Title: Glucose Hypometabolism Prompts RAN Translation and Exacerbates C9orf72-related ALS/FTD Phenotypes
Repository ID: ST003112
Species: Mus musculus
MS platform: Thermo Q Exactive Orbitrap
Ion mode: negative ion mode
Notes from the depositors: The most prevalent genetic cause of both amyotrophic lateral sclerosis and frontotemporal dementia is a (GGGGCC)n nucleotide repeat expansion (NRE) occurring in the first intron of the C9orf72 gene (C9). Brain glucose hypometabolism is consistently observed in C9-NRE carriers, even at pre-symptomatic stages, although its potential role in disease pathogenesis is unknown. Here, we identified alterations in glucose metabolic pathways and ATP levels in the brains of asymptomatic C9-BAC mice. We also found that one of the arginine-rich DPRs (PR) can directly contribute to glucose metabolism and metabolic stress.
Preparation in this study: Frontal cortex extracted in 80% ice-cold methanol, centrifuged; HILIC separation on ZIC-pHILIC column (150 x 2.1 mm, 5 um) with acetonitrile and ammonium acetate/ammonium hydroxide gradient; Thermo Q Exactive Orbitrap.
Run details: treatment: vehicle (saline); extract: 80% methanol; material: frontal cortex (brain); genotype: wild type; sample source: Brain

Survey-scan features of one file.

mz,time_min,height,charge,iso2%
89.024,0.18,9.9e5,-,-
155.002,0.20,8.3e5,-,-
155.002,0.36,8.1e5,-,-
155.002,0.70,7.6e5,-,-
155.002,0.88,7.8e5,-,-
94.980,1.00,3.8e5,1,-
89.024,1.18,9.2e5,-,-
155.002,1.25,7.6e5,-,-
89.024,1.39,1.0e6,-,-
88.004,1.39,4.5e5,-,-
89.024,1.66,9.5e5,-,-
155.002,1.71,7.2e5,-,-
155.002,1.85,7.4e5,-,-
88.004,1.85,4.6e5,-,-
89.024,1.98,8.6e5,-,-
88.004,2.04,4.3e5,-,-
89.024,2.17,9.6e5,-,-
88.004,2.17,4.5e5,-,-
168.989,2.20,1.4e6,1,-
212.979,2.20,1.0e6,1,-
89.024,2.33,9.0e5,-,-
89.024,2.39,9.0e5,-,-
88.004,2.48,4.4e5,-,-
89.024,2.50,9.7e5,-,-
155.002,2.66,6.9e5,-,-
89.024,2.84,8.2e5,-,-
88.004,2.86,4.5e5,-,-
143.107,2.89,7.7e5,1,-
155.002,2.89,7.0e5,-,-
88.004,3.04,4.3e5,-,-
101.024,3.15,3.6e5,-,-
155.002,3.20,7.2e5,-,-
89.024,3.22,1.0e6,-,-
174.986,3.24,6.0e5,-,-
112.980,3.26,4.5e5,-,-
113.017,3.26,3.9e5,-,-
155.001,3.33,7.1e5,-,-
101.024,3.33,4.0e5,-,-
112.985,3.35,1.2e8,1,-
226.978,3.39,3.5e6,1,1
155.001,3.39,7.8e5,-,-
113.017,3.39,5.3e5,-,-
112.954,3.39,4.4e5,-,-
172.991,3.39,4.1e5,1,-
112.991,3.39,3.7e5,-,-
194.988,3.39,3.6e5,1,-
112.990,3.41,8.8e5,-,-
174.986,3.41,7.6e5,1,-
112.982,3.43,1.0e6,-,-
112.981,3.43,9.4e5,-,-
117.019,3.45,4.0e5,-,-
112.953,3.47,5.6e5,-,-
114.989,3.47,5.5e5,-,-
113.018,3.49,4.0e5,-,-
89.024,3.52,9.4e5,-,-
121.041,3.52,4.5e5,1,-
137.024,3.77,5.5e5,1,-
89.024,3.86,8.8e5,-,-
155.002,3.89,7.4e5,-,-
177.040,4.09,8.8e5,-,-
155.002,4.09,7.2e5,-,-
88.004,4.09,4.6e5,-,-
89.024,4.11,9.1e5,-,-
131.071,4.23,9.9e5,1,-
155.002,4.34,7.5e5,-,-
155.002,4.50,7.2e5,-,-
89.024,4.68,9.0e5,-,-
111.020,4.74,7.6e6,1,-
89.024,4.81,9.4e5,-,-
177.040,4.81,8.3e5,-,-
155.002,4.81,7.8e5,-,-
88.004,4.81,4.5e5,-,-
101.024,4.83,3.9e5,-,-
233.103,4.85,2.4e6,1,1
88.004,4.90,4.3e5,-,-
89.024,4.94,9.3e5,-,-
88.004,5.01,4.8e5,-,-
89.024,5.03,9.7e5,-,-
155.002,5.03,8.1e5,-,-
89.024,5.19,1.1e6,-,-
88.004,5.19,5.3e5,-,-
190.054,5.21,2.4e6,1,4
541.171,5.23,5.2e6,1,4
533.186,5.23,2.2e6,1,4
540.175,5.23,1.3e6,-,-
457.151,5.23,4.6e5,1,-
637.159,5.23,4.2e5,-,-
135.044,5.23,4.1e5,-,-
326.110,5.25,7.0e7,1,2
134.047,5.25,2.4e7,1,-
266.089,5.25,1.3e7,1,1
302.066,5.25,6.5e6,1,32
329.085,5.25,2.3e6,1,2
121.029,5.25,4.9e5,1,-
348.092,5.27,6.2e5,1,-
101.024,5.29,4.4e5,-,-
178.051,5.29,4.0e5,-,-
130.087,5.33,4.7e5,-,-
117.056,5.35,2.1e6,1,-
155.002,5.43,9.3e5,-,-
155.002,5.56,9.0e5,-,-
89.024,5.66,9.8e5,-,-
112.052,5.69,5.3e6,1,-
155.002,5.86,9.9e5,-,-
325.065,5.92,5.9e5,-,-
111.020,5.97,1.1e6,1,-
89.024,5.97,1.1e6,-,-
155.002,5.97,1.0e6,-,-
487.131,5.97,5.0e5,1,5
495.117,5.97,4.7e5,1,4
243.062,5.99,1.2e7,1,1
279.039,5.99,3.4e6,1,31
303.083,5.99,3.3e6,1,2
306.058,6.01,2.2e6,-,-
133.992,6.14,4.3e5,1,5
151.061,6.16,9.2e5,1,-
89.024,6.18,1.2e6,-,-
88.004,6.18,4.6e5,-,-
135.031,6.24,1.9e7,1,-
293.051,6.24,1.4e6,1,-
217.034,6.24,5.1e5,-,-
155.002,6.28,1.1e6,-,-
102.019,6.28,4.1e5,-,-
89.024,6.39,1.2e6,-,-
253.093,6.55,4.5e5,1,-
164.071,6.59,6.8e6,1,-
155.002,6.63,1.4e6,-,-
103.040,6.65,6.4e5,1,-
89.024,6.68,1.1e6,-,-
239.066,6.76,9.3e5,1,34
266.085,6.76,5.0e5,-,-
88.004,6.78,4.7e5,-,-
130.087,6.80,1.2e7,1,-
263.110,6.80,1.2e6,1,-
131.090,6.80,7.4e5,1,-
203.090,6.80,3.6e5,1,-
87.009,6.82,6.5e5,-,-
118.918,6.86,5.2e5,-,-
189.034,6.91,1.1e6,-,-
87.009,6.93,9.9e5,1,-
132.012,6.95,6.4e5,1,5
101.024,6.95,4.5e5,-,-
267.073,7.03,1.5e7,1,1
281.099,7.03,4.9e5,1,-
535.154,7.05,6.8e5,1,4
437.213,7.05,6.0e5,1,3
486.184,7.05,4.3e5,1,-
309.112,7.05,4.0e5,1,-
155.002,7.07,1.6e6,-,-
89.024,7.07,1.4e6,-,-
218.103,7.09,8.9e6,1,1
410.130,7.09,6.8e5,1,4
392.119,7.09,6.3e5,1,3
349.076,7.11,5.1e5,1,-
303.050,7.11,4.5e5,1,34
110.976,7.13,1.9e6,1,5
399.138,7.13,1.0e6,1,2
191.078,7.17,1.1e7,1,1
71.025,7.17,6.4e5,-,-
167.034,7.17,5.1e5,-,-
131.057,7.19,2.6e6,1,-
117.019,7.23,6.3e5,-,-
128.035,7.25,5.7e6,-,-
160.061,7.25,7.4e5,1,-
89.024,7.28,1.5e6,-,-
130.051,7.28,7.1e5,-,-
129.019,7.32,1.8e6,1,-
99.009,7.32,6.0e5,-,-
111.009,7.32,5.6e5,1,-
208.986,7.32,5.4e5,-,-
233.030,7.34,1.5e6,1,-
221.089,7.34,7.3e5,1,-
236.004,7.34,6.1e5,1,-
226.996,7.36,3.2e6,1,33
254.015,7.36,2.3e6,1,2
173.009,7.38,2.1e6,1,-
142.998,7.38,7.5e5,1,-
190.035,7.38,6.8e5,-,-
335.143,7.40,5.9e5,1,-
166.018,7.44,3.8e6,1,5
358.045,7.44,3.9e5,1,-
142.998,7.47,6.5e5,-,-
242.078,7.51,9.6e5,1,-
203.082,7.51,8.9e5,-,-
147.030,7.53,5.8e5,-,-
181.050,7.55,1.1e6,1,-
223.082,7.55,5.8e5,1,-
148.044,7.57,3.1e6,1,4
103.040,7.57,2.1e6,1,1
155.002,7.57,1.8e6,-,-
89.024,7.68,1.9e6,-,-
178.018,7.68,3.7e5,1,6
243.062,7.70,4.7e5,1,-
160.061,7.72,1.1e6,1,-
352.088,7.72,3.8e5,1,-
119.035,7.74,5.5e6,1,-
263.110,7.78,1.5e7,1,1
203.090,7.78,5.3e6,1,-
143.057,7.78,4.0e6,1,-
131.057,7.78,1.8e6,1,-
